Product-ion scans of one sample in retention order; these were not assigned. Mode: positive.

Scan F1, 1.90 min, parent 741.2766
741.2836/999;
660.2510/88;
651.2449/143;
631.2337/105;
550.2014/103;
521.1823/118;
431.1555/285;
422.1999/88;
418.0917/100;
384.1803/88;
359.1308/205;
330.1026/135;
270.0848/80;
240.0757/150;
238.0786/90;
203.0966/183;
190.0489/90;
185.0794/110

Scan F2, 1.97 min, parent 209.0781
209.0795/999;
205.0934/51;
205.0387/35;
184.9540/49;
180.1401/40;
179.0483/57;
175.0693/40;
153.0719/39;
151.0638/35;
149.0605/346;
145.0952/84;
131.0508/44;
105.0350/99;
103.0371/33;
99.0817/44;
99.0456/101;
89.0577/57;
79.0556/62

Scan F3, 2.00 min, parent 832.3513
603.2357/88;
442.1950/94;
441.2004/339;
383.1571/316;
280.1479/72;
279.1438/242;
222.1053/70;
221.1031/517;
203.0901/483;
185.0849/118;
173.0787/85;
145.0496/167;
144.0743/93;
143.0705/999;
135.1004/78;
127.0404/100;
113.0601/123;
97.0292/119

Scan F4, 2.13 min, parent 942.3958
770.7853/104;
627.4805/79;
611.7492/84;
603.2481/108;
579.2285/95;
501.2603/76;
499.2333/118;
441.1927/159;
395.2335/102;
383.1550/302;
279.1446/342;
222.1075/84;
221.1011/450;
203.0919/470;
185.0804/181;
144.0721/140;
143.0717/999;
113.0588/87

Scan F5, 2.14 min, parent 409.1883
409.1909/999;
407.2378/74;
407.1960/48;
391.1943/344;
391.1455/71;
371.2138/143;
351.0674/49;
323.1969/90;
283.0363/78;
279.1283/49;
278.1630/104;
235.0268/49;
230.1435/60;
219.1014/50;
198.0537/46;
171.0624/57;
128.1057/50;
86.0955/139

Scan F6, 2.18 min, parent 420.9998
421.0042/915;
419.0025/999;
418.9419/45;
405.1912/48;
318.9808/42;
240.9797/120;
238.9879/129;
237.0287/51;
233.0775/204;
228.9936/56;
221.0177/100;
219.0638/43;
209.0751/44;
180.9895/93;
149.0596/49;
127.0421/43;
117.0745/43;
91.0425/58

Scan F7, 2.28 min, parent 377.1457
377.1494/999;
294.0662/139;
285.0954/124;
284.0997/115;
259.0812/106;
245.0930/139;
244.0871/218;
243.0905/291;
203.0757/157;
196.1210/106;
193.0916/142;
191.0603/130;
172.0899/106;
151.0637/112;
150.0660/142;
149.0581/430;
122.0717/112;
84.0792/115

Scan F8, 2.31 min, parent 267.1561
267.1574/999;
265.1416/130;
249.1481/59;
249.1142/52;
245.0805/50;
240.0935/55;
226.1194/50;
210.1182/45;
204.0992/45;
195.1111/62;
177.0518/54;
175.0566/61;
163.1135/48;
155.0632/78;
151.1122/107;
109.0665/81;
107.0851/52;
99.0448/62

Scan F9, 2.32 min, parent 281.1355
281.1356/999;
271.0890/26;
265.1381/147;
265.0986/29;
263.1022/43;
258.7671/32;
231.0564/25;
225.1222/26;
216.0640/26;
203.0761/26;
189.0911/29;
183.1040/50;
179.0377/24;
168.0991/24;
167.1133/27;
161.0603/26;
123.0822/25;
99.0444/24

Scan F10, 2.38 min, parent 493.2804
493.2840/999;
490.2386/59;
472.0821/56;
448.7294/52;
342.1447/52;
307.1058/54;
283.1458/189;
281.1391/63;
267.1532/160;
265.0857/169;
251.1211/116;
251.0751/58;
239.0370/54;
232.1108/61;
229.2039/74;
223.0763/127;
151.1140/54;
119.0447/105

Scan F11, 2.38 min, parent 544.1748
544.1732/419;
541.3159/115;
507.4944/124;
498.4954/117;
407.0934/360;
404.1001/457;
403.0954/999;
390.0306/146;
385.0856/402;
357.0917/154;
337.1024/435;
297.1667/201;
283.1541/177;
281.1406/132;
139.0993/113;
138.0893/355;
126.0906/170;
124.0760/121

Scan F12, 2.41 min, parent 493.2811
493.2823/999;
479.2520/53;
464.2580/42;
439.2521/39;
309.1322/29;
283.1556/26;
281.1393/36;
266.0846/76;
265.0857/272;
253.0839/31;
251.0693/98;
230.2136/26;
229.2017/85;
219.1227/34;
195.0819/26;
155.1165/126;
120.0526/32;
87.0450/44

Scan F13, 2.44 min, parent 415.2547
415.2497/999;
413.2067/151;
413.1884/161;
327.2132/103;
309.1884/95;
301.1277/86;
291.0994/86;
290.1221/86;
202.1053/101;
195.1203/97;
179.0087/93;
177.1109/424;
175.1039/93;
133.0858/696;
123.0426/110;
99.0451/99;
90.0611/86;
89.0599/745

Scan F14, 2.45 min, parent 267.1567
267.1582/999;
249.1431/76;
249.1098/85;
245.0675/16;
241.9411/18;
238.1220/16;
231.1341/45;
215.0233/19;
214.9959/19;
213.1123/26;
208.1025/19;
197.0073/24;
191.1133/25;
175.0982/18;
167.1074/15;
128.1646/18;
124.0426/18;
99.0426/17

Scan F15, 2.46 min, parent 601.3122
601.3121/999;
599.3901/16;
583.3001/47;
557.3126/20;
556.3026/47;
555.3100/161;
539.3094/21;
538.3015/18;
537.2891/24;
519.2812/18;
502.9023/17;
429.1763/33;
365.1407/21;
337.1023/20;
283.1485/25;
249.0635/21;
213.0438/22;
209.0914/20

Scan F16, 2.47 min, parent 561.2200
559.1815/81;
480.2524/63;
414.1808/55;
405.1404/171;
389.1305/52;
388.1377/222;
387.1330/999;
337.1021/178;
321.1300/56;
283.1578/73;
250.0691/76;
249.0655/442;
239.0615/59;
232.0596/78;
231.0529/290;
215.1367/54;
213.0450/336;
133.0890/57

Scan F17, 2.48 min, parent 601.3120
601.3132/999;
599.3022/19;
584.3016/29;
556.3080/51;
555.3027/159;
539.3083/16;
537.2994/36;
525.2915/17;
520.2648/22;
429.1776/38;
390.7222/17;
373.1797/15;
371.0905/15;
365.1392/20;
337.1037/34;
320.1985/16;
285.0633/16;
249.0692/26

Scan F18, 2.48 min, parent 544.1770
544.1781/949;
498.5007/204;
408.0959/154;
407.0876/270;
404.0989/184;
403.0941/999;
402.9196/150;
390.0701/238;
385.0858/344;
344.0634/109;
343.0504/120;
337.1070/734;
308.0900/118;
283.1538/193;
283.0251/188;
249.0713/125;
151.0388/122;
138.0913/770

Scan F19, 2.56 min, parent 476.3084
476.3045/552;
474.2368/137;
460.2812/314;
459.2834/999;
362.4032/82;
305.0814/99;
301.1009/97;
290.0880/89;
281.1246/118;
267.1603/162;
233.0775/223;
221.1374/82;
177.1104/183;
170.0549/82;
133.0857/365;
109.1003/84;
91.0767/84;
89.0603/325

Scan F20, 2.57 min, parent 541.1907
541.1910/999;
539.2675/72;
523.2664/128;
479.1948/47;
459.2831/41;
458.2644/80;
399.1644/38;
337.1055/158;
329.0915/86;
311.1448/40;
305.0951/38;
299.1469/46;
299.0697/38;
297.1282/56;
285.0235/42;
283.1471/73;
195.1082/44;
193.0901/44

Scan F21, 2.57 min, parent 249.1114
249.1120/999;
227.1053/85;
221.1164/80;
207.1098/69;
204.0843/91;
203.0362/72;
199.0929/91;
197.0740/139;
193.0790/96;
177.0408/125;
167.1069/139;
158.0557/96;
157.0524/77;
153.0728/91;
145.0658/136;
141.0822/93;
128.0785/77;
115.0548/83

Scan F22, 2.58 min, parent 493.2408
493.2408/999;
491.2318/194;
476.2322/182;
435.2165/230;
399.0730/176;
364.1196/161;
351.1940/299;
295.1315/553;
283.1595/150;
277.1182/601;
267.1520/272;
253.1233/165;
247.1487/188;
237.0901/176;
227.1028/233;
211.0777/168;
169.0494/153;
151.0392/413

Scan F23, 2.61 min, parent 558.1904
558.1914/326;
556.2874/143;
543.3053/114;
523.1243/85;
421.0997/130;
404.0992/571;
403.0960/999;
387.0924/155;
385.0827/295;
379.1117/101;
275.1300/90;
238.0159/106;
215.1353/77;
199.1116/82;
182.0822/106;
181.0529/141;
164.0702/92;
124.0770/150

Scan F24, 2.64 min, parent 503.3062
503.3012/686;
501.2499/72;
459.2754/92;
324.2284/89;
309.1912/108;
283.1832/75;
265.1461/97;
263.1544/65;
261.1141/74;
247.1019/67;
236.1238/251;
221.1403/191;
177.1107/507;
137.0593/104;
134.0897/71;
133.0861/999;
91.0765/63;
89.0600/789

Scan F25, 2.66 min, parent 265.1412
265.1395/999;
250.8928/38;
249.1023/71;
247.1723/70;
237.1600/37;
234.0466/54;
208.0729/57;
207.0938/40;
205.1280/41;
191.1384/38;
188.0598/42;
157.0562/78;
131.0842/50;
127.1142/37;
122.0977/38;
120.0820/48;
111.0683/39;
95.0544/39

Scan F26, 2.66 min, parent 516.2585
516.2596/999;
514.2877/66;
503.3074/110;
459.2892/71;
434.2214/48;
410.2345/44;
310.2153/45;
310.1850/48;
307.1460/69;
300.1944/46;
287.1726/68;
271.1406/50;
266.1678/45;
226.1412/46;
187.1074/314;
133.0753/44;
126.0532/51;
89.0614/61

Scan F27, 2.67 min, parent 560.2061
560.2081/430;
558.1954/51;
528.1887/20;
406.1022/27;
405.0970/95;
404.0983/238;
403.0952/999;
386.0850/31;
385.0852/148;
357.0919/37;
343.0856/20;
337.1034/53;
247.0930/39;
163.0889/35;
126.0922/25

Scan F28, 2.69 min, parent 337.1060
337.1035/999;
335.1920/14;
335.1369/11;
326.1972/9;
316.1045/10;
315.1123/9;
314.0965/39;
305.0991/104;
305.0636/12;
249.1121/18;
248.0788/9;
247.0429/10;
232.0300/10;
209.0689/9;
191.0746/10;
189.0905/11;
159.0748/12;
136.0755/10

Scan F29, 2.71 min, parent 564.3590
564.3608/999;
549.3429/34;
548.3344/152;
547.3342/587;
403.0977/33;
365.1333/30;
353.2128/26;
337.1002/99;
323.1452/72;
321.1291/33;
307.1568/26;
283.1841/27;
267.1566/42;
221.1397/35;
177.1133/197;
133.0844/310;
90.0630/33;
89.0604/345

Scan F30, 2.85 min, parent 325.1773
323.1801/134;
323.1451/74;
314.0907/53;
309.1372/57;
306.1522/56;
195.0737/51;
191.0659/48;
183.0855/105;
182.0815/999;
165.0751/82;
164.0710/719;
150.0694/47;
137.0751/88;
136.0767/313;
128.0595/51;
126.0926/139;
99.0404/70;
93.0681/68

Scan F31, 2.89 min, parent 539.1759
539.1707/999;
537.3031/118;
537.2573/116;
477.1701/141;
395.1404/75;
366.1301/87;
339.1266/72;
337.1048/240;
337.0661/82;
329.0887/144;
283.1553/105;
281.1354/184;
267.1537/116;
246.1520/84;
185.0934/77;
181.0445/97;
180.1037/112;
167.0739/85

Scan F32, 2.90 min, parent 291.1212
291.1214/999;
271.0898/47;
264.0648/49;
215.0126/45;
211.0528/70;
205.0324/43;
203.0677/100;
197.1154/56;
168.1082/39;
167.0829/47;
163.1104/49;
155.1061/54;
151.0337/90;
145.0521/67;
137.0460/118;
131.0856/40;
124.0400/44;
92.0585/40

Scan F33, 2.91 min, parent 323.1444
323.1468/593;
321.1320/623;
304.1714/217;
304.1321/472;
303.1313/810;
286.1183/262;
285.1241/999;
271.1112/203;
258.1258/338;
257.1216/176;
243.1176/431;
227.0828/179;
223.0901/234;
215.0817/190;
196.0992/248;
182.0795/303;
164.0702/224;
105.0347/183

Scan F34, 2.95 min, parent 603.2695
433.1741/64;
417.1715/61;
416.1669/177;
415.1631/999;
281.0905/29;
263.0798/350;
246.0759/23;
245.0699/323;
228.0626/26;
227.0595/133;
209.0490/67;
181.0502/20

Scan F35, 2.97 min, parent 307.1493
307.1513/999;
305.1366/127;
292.1787/33;
291.1684/137;
291.1237/30;
289.1342/29;
267.0354/21;
261.1353/25;
228.0067/24;
201.0868/24;
184.0993/24;
181.0923/34;
180.0992/28;
166.0890/53;
151.1117/22;
138.0896/57;
126.0898/67;
83.0863/67

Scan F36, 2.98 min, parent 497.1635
497.1624/999;
495.2601/70;
437.1444/61;
383.1304/42;
366.1348/41;
351.6777/41;
342.1291/42;
341.1409/44;
307.1536/115;
299.1091/47;
251.0851/48;
243.1223/41;
212.1352/40;
187.1076/50;
181.0477/52;
167.0090/43;
148.0850/69;
144.0475/40

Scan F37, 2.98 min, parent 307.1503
307.1512/999;
305.1357/81;
297.2052/15;
296.1082/16;
291.1688/62;
289.1360/17;
263.1731/18;
251.1470/15;
245.0702/19;
227.0545/15;
213.0962/17;
211.1367/15;
180.1359/15;
175.0745/16;
138.0941/21;
126.0927/42;
120.0789/15;
109.1040/15

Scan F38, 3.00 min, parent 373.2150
268.0986/262;
232.1332/423;
221.1355/256;
219.0675/211;
211.1686/205;
210.1186/341;
188.1043/689;
187.1027/211;
177.1125/593;
166.0929/542;
160.1309/368;
149.0587/218;
144.0769/747;
133.0867/607;
133.0583/242;
109.0994/235;
89.0590/999;
86.0956/269

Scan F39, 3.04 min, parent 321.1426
305.1229/240;
304.1169/999;
303.1348/568;
286.1029/128;
285.1208/80;
259.1197/82;
258.1128/394;
257.1266/716;
244.0956/65;
240.1026/79;
229.1323/162;
228.0890/52;
222.0770/50;
199.0685/50;
188.1095/56;
164.0689/53;
138.0919/65;
123.0426/53

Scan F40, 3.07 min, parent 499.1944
499.1956/999;
497.2580/77;
497.1739/162;
496.2425/39;
496.1924/110;
466.2634/42;
447.1942/41;
375.1697/90;
354.1035/55;
315.1311/49;
274.0731/44;
271.1117/42;
247.0901/39;
196.0972/38;
181.1052/46;
165.0859/68;
163.0732/38;
126.0188/39

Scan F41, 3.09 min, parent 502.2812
502.2774/999;
500.1975/102;
499.2499/78;
499.1953/252;
469.2302/81;
439.2241/75;
295.1352/81;
293.1344/122;
257.0787/94;
233.0774/252;
215.0224/101;
211.0881/91;
191.0642/76;
181.0499/88;
180.1007/110;
156.0607/76;
126.0577/106;
122.0610/97

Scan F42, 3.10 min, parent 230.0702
230.0697/999;
225.0658/50;
216.0264/24;
215.0223/351;
212.0986/48;
207.0514/49;
198.0148/27;
197.0125/202;
181.0394/48;
179.0026/159;
163.0268/42;
160.9909/74;
150.0632/124;
149.0593/194;
106.0373/67;
105.0334/533;
95.0487/19;
77.0390/35

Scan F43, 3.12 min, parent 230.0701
230.0700/999;
225.0639/80;
215.0228/368;
212.1009/45;
207.0522/78;
197.0125/234;
181.0372/77;
179.0024/126;
163.0274/67;
160.9903/58;
151.0630/28;
150.0635/222;
149.0589/198;
145.0197/36;
106.0362/80;
105.0333/584;
95.0474/28;
77.0388/30

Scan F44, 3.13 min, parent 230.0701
230.0704/999;
225.0645/70;
216.0265/37;
215.0232/263;
212.0981/28;
207.0523/47;
197.0122/216;
181.0379/49;
179.0019/109;
163.0266/68;
160.9927/41;
150.0639/109;
149.0587/161;
145.0189/22;
106.0358/36;
105.0333/524;
95.0466/19;
77.0381/16

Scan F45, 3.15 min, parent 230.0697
230.0693/999;
225.0594/45;
216.0267/59;
215.0238/295;
212.1027/87;
207.0532/60;
197.0111/232;
181.0378/40;
180.0029/50;
179.0020/167;
163.0270/99;
160.9930/67;
155.0314/31;
150.0647/270;
149.0607/356;
106.0344/72;
105.0334/747;
77.0384/46

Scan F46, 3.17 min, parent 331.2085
331.2089/999;
329.1918/52;
329.1442/44;
315.1333/22;
301.1147/80;
284.1048/28;
261.1834/21;
255.1165/48;
230.0738/36;
227.1186/22;
226.1032/29;
178.9991/23;
170.8741/22;
165.1272/22;
150.0607/37;
149.0596/553;
105.0324/42;
85.9814/17

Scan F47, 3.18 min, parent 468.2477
468.2481/982;
466.2929/270;
346.1787/36;
345.1749/343;
344.1737/999;
343.1646/191;
286.1633/127;
285.1604/529;
283.1441/43;
272.1473/50;
271.1422/123;
270.1378/90;
269.1276/117;
226.1413/47;
225.1401/88;
212.1297/80;
211.1230/132;
133.0836/77

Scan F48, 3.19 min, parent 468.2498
468.2497/999;
466.2914/227;
466.2200/48;
345.1774/241;
344.1730/996;
343.1667/300;
286.1632/58;
285.1595/411;
283.1413/59;
270.1344/59;
269.1265/52;
226.1475/61;
225.1386/62;
212.1281/65;
211.1226/124;
188.1047/51;
133.0875/106;
89.0593/92

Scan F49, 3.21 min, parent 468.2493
468.2506/984;
466.2915/307;
461.7633/151;
461.2816/178;
458.7946/94;
450.2739/137;
420.2921/101;
345.1728/164;
344.1731/999;
343.1667/396;
285.1583/328;
271.1455/107;
270.1448/86;
233.0773/83;
232.1299/119;
211.1236/105;
177.1126/84;
89.0587/400

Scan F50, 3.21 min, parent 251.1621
251.1617/999;
232.1358/23;
230.0622/39;
217.1608/29;
190.1614/22;
182.9064/28;
171.1132/22;
171.0487/29;
163.1532/23;
160.0739/21;
155.1116/26;
153.1328/21;
145.0534/31;
139.0323/31;
127.1118/31;
109.0717/34;
95.0873/30;
85.0640/39

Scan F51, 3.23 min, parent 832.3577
832.3574/161;
830.3462/167;
532.2026/38;
531.2024/21;
530.1952/63;
528.1794/46;
403.0988/44;
304.1739/168;
303.1706/543;
181.1044/71;
180.1028/999;
138.0889/21;
124.0761/70;
120.0804/22

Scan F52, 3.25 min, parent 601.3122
601.3117/999;
598.3469/47;
583.2908/40;
557.3182/42;
557.2234/40;
540.3279/67;
539.3039/139;
390.2258/39;
365.1315/55;
323.1595/42;
289.1418/56;
270.1383/42;
241.1164/71;
225.1271/143;
208.1118/42;
197.1302/86;
134.0952/87;
130.0867/37

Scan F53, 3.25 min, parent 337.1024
337.1037/999;
335.1807/186;
335.1450/32;
304.1354/56;
303.1347/154;
286.1279/14;
285.1211/86;
285.0679/17;
258.1328/37;
257.1287/151;
243.1132/19;
242.1056/20;
229.1322/41;
228.0870/17;
214.1149/17;
213.1055/14;
186.1248/14;
147.0431/15

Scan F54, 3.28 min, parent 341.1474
341.1489/999;
339.1732/123;
339.1112/88;
306.1230/65;
297.1321/92;
295.0139/66;
253.1130/71;
249.1136/69;
217.0703/392;
215.0219/81;
198.0148/59;
197.0112/84;
183.1436/75;
169.0844/91;
163.0758/919;
149.0608/140;
106.0351/59;
105.0320/151

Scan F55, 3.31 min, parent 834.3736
834.3743/166;
832.3692/59;
831.3491/34;
830.3685/27;
532.1955/23;
531.2084/26;
530.1885/46;
528.1777/27;
403.0941/53;
385.0867/26;
306.1908/31;
305.1826/115;
304.1779/30;
303.1696/126;
302.1657/22;
301.1534/31;
181.1051/165;
180.1016/999

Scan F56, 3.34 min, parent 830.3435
830.3432/230;
530.1791/51;
529.1845/22;
528.1784/163;
404.1064/21;
403.0929/87;
391.0984/24;
305.1789/52;
304.1747/81;
303.1699/497;
303.1329/21;
303.0933/20;
301.1533/22;
181.1041/100;
180.1018/999;
138.0894/45;
124.0759/31

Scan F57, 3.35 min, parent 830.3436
830.3440/194;
529.1829/73;
528.1801/237;
404.1050/21;
403.0936/141;
305.1785/36;
304.1743/117;
303.1711/613;
182.1062/23;
181.1055/79;
180.1020/999;
124.0761/36

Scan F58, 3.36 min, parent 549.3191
549.3184/79;
338.1062/169;
337.1064/999;
276.1582/51;
265.1672/41;
254.1417/69;
233.0774/153;
232.1305/142;
221.1371/68;
210.1156/112;
199.1253/55;
188.1044/207;
177.1136/187;
166.0905/139;
155.1011/46;
144.0744/74;
133.0856/294;
89.0600/383

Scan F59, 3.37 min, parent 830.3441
830.3450/143;
529.1859/58;
528.1823/200;
404.1018/49;
403.0967/174;
305.1830/47;
304.1743/81;
303.1709/560;
302.1577/29;
301.1555/40;
181.1056/73;
180.1017/999;
138.0908/26;
124.0757/54

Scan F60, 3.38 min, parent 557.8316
557.8247/539;
556.3120/184;
555.2775/174;
549.3207/587;
546.8316/215;
303.1646/178;
254.1408/298;
243.1511/369;
221.1417/298;
210.1094/201;
199.1361/235;
177.1125/577;
133.0852/999;
105.0681/218;
102.0699/332;
90.0637/201;
89.0603/858;
80.0550/171

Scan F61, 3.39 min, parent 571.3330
569.3362/108;
569.2974/149;
365.1364/299;
254.1399/112;
243.1507/232;
232.1299/172;
221.1417/134;
210.1175/210;
199.1293/108;
188.1037/315;
177.1135/340;
166.0917/229;
155.0997/142;
144.0789/102;
133.0874/838;
124.0823/171;
102.0669/138;
89.0593/999

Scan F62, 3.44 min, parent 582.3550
580.3856/278;
579.3659/129;
562.3770/123;
343.1726/138;
337.1003/208;
267.1606/166;
265.1362/129;
243.1532/131;
221.1414/328;
199.1246/367;
180.0999/190;
177.1125/653;
175.0941/129;
164.1022/262;
155.0990/306;
133.0845/999;
102.0667/267;
89.0584/566

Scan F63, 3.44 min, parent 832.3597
832.3564/118;
830.3421/34;
531.1984/44;
530.1942/109;
529.1829/42;
528.1780/118;
403.0950/93;
305.1854/78;
304.1724/72;
303.1704/423;
181.1045/127;
180.1022/999;
138.0911/21;
124.0743/30

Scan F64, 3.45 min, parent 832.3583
832.3613/153;
830.3486/78;
531.2023/43;
530.1930/121;
529.1884/41;
528.1811/135;
403.0966/80;
305.1862/74;
304.1734/91;
303.1703/552;
181.1052/84;
180.1017/999;
138.0896/20;
124.0760/34

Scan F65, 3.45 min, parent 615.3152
615.3170/999;
613.3964/75;
613.3561/78;
613.2993/482;
594.3291/84;
492.2471/125;
491.2357/126;
490.2301/301;
366.1523/179;
365.1463/343;
232.1284/142;
221.1375/136;
202.0843/112;
180.1032/76;
177.1099/295;
144.0792/99;
133.0851/463;
89.0601/344

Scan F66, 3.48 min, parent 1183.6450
596.3503/67;
595.3462/185;
594.3351/219;
593.3317/739;
592.3216/299;
591.3171/999;
470.2632/92;
469.2580/87;
468.2494/89;
467.2403/74;
466.2328/51;
345.1779/89;
344.1714/266;
343.1655/548;
180.1058/24

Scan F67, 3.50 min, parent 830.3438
830.3427/151;
531.1955/22;
530.1970/96;
529.1796/38;
528.1785/185;
404.0987/35;
403.0976/122;
305.1791/21;
304.1731/115;
303.1703/677;
301.1540/34;
181.1053/143;
180.1019/999;
138.0933/31;
124.0759/63

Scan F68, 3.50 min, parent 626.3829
624.2991/146;
623.3122/229;
610.3950/137;
353.2163/137;
344.1704/205;
343.1680/309;
316.1202/143;
313.0899/256;
303.1692/174;
265.0935/141;
243.1499/287;
221.1397/562;
180.1033/243;
177.1127/540;
155.1028/154;
151.0412/296;
133.0862/999;
89.0603/847

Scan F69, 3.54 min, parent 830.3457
830.3442/134;
531.1977/37;
530.1943/114;
529.1815/59;
528.1786/154;
448.3409/26;
431.3358/26;
430.3314/117;
405.1055/20;
403.0967/73;
385.0873/21;
304.1723/134;
303.1708/679;
301.1541/49;
181.1049/93;
180.1016/999;
138.0930/22;
124.0755/77

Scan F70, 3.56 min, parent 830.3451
830.3397/120;
531.2076/29;
530.1904/109;
529.1829/41;
528.1795/92;
430.3301/36;
403.0960/68;
305.1902/25;
304.1751/163;
303.1703/644;
303.1066/21;
301.1533/37;
181.1048/53;
180.1019/999;
138.0900/24;
124.0750/47

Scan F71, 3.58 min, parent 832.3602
832.3611/226;
531.1967/70;
530.1974/272;
529.1863/44;
528.1816/149;
403.0962/84;
306.1888/53;
305.1848/205;
304.1742/96;
303.1706/423;
181.1052/86;
180.1022/999;
124.0744/23

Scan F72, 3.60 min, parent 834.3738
834.3723/131;
832.3577/139;
532.1893/22;
531.1995/78;
530.1952/270;
529.1873/23;
528.1812/69;
403.0969/22;
306.1889/34;
305.1854/237;
304.1715/66;
303.1715/322;
181.1057/125;
180.1019/999

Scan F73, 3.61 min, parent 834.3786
834.3730/97;
832.3580/45;
531.1987/58;
530.1938/142;
528.1775/22;
306.1901/29;
305.1861/140;
303.1708/132;
181.1046/93;
180.1022/999

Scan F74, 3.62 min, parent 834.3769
834.3743/253;
832.3572/45;
531.1970/72;
530.1956/279;
528.1862/38;
403.1043/27;
306.1896/71;
305.1865/284;
303.1688/96;
181.1051/107;
180.1016/999;
126.0915/22

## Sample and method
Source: Homo sapiens
Acquired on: maXis
Material: feces
Study: Danone fermentation study
